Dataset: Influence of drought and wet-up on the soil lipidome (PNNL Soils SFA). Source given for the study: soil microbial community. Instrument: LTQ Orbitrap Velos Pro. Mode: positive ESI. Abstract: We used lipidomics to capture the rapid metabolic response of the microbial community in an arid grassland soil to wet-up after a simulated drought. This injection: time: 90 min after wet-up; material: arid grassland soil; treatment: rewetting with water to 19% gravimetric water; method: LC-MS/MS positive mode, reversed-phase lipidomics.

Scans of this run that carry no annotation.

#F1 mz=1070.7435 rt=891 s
173.1270 15
183.1122 11
201.1229 24
265.1553 7
279.2616 5
296.1971 19
310.2132 8
314.2073 10
320.1925 7
330.1778 7
382.3667 17
396.3817 9
397.2451 13
410.3650 14
461.2784 9
479.3846 31
493.4004 16
502.2922 7
508.3626 6
512.2886 13
530.2996 12
544.3186 7
564.4724 29
578.4873 8
579.4841 5
592.4650 16
611.3543 11
615.3832 9
625.3694 25
629.3631 14
643.3790 37
661.4015 8
827.1224 6
1011.6473 100
1055.0079 6
1070.7351 96

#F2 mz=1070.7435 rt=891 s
578.3555 4
592.4179 2
611.4815 2
625.4059 4
629.3487 20
643.4076 37
647.4011 46
661.3914 100
887.8173 4
905.8101 11
1011.7961 10
1026.9049 2
1038.8248 2
1042.8322 2
1052.7635 48
1053.8781 4

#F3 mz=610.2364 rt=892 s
237.1052 2
353.2390 4
354.3245 2
409.4482 2
533.2341 16
547.5315 2
549.4973 2
550.4841 2
552.5737 2
553.4172 3
554.3923 4
556.5240 2
564.4090 3
565.4405 3
567.6219 7
568.6516 3
573.6646 4
574.5692 5
578.6343 4
581.5753 3
590.5909 3
591.6023 50
592.5663 100
593.5994 6

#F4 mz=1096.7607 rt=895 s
592.3658 4
625.4199 5
643.4023 44
661.4073 100
750.7538 2
931.7727 4
1060.8521 2
1078.8115 28
1096.7734 26

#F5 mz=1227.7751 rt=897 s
536.3495 9
692.4943 3
713.3878 12
714.5100 2
826.5721 47
839.5334 17
861.3229 3
951.8483 8
952.7246 66
1098.2690 2
1099.6694 100
1100.6328 2
1195.7935 3
1209.7871 22

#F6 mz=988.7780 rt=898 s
111.0438 1
115.0751 1
143.0701 2
988.7756 100

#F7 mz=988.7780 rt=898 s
970.9167 100

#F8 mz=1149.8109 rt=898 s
298.2347 4
308.2789 4
347.2745 5
478.3369 4
537.4938 4
540.6074 6
577.3101 4
579.4546 6
609.4708 13
610.4555 11
626.4661 4
627.5288 14
628.4782 18
677.0084 4
750.6522 6
785.5997 4
823.5606 6
869.8442 4
871.5940 4
881.6351 5
883.6468 6
941.6483 4
949.7489 7
976.9634 5
977.8182 7
1025.8287 4
1080.9344 4
1081.6838 6
1087.8568 4
1105.8711 17
1113.8966 17
1117.8363 22
1119.9913 4
1123.2030 4
1131.8812 100
1132.9009 9

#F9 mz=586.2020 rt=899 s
237.0788 62
238.0795 41
239.0756 100
240.0768 23
241.0720 16
313.0944 6
314.0983 2
315.0907 3

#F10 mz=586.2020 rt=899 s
237.0298 9
238.0032 6
238.9993 16
240.0985 5
241.0938 4
313.1555 3
374.1210 2
375.1783 3
535.3170 3
536.3251 12
537.1549 100
538.0514 2
567.4875 10
568.5592 10

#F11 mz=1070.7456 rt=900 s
578.3799 5
611.4344 5
629.3885 45
630.1813 2
643.4390 3
647.4218 100
661.4911 6
665.4033 3
905.8541 3
1011.6352 3
1034.7589 3
1052.7604 31
1053.7327 3

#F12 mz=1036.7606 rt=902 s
558.4424 5
591.4674 4
609.4252 42
627.4375 100
645.5472 2
887.7271 3
905.7559 6
1000.8854 2
1018.8063 29
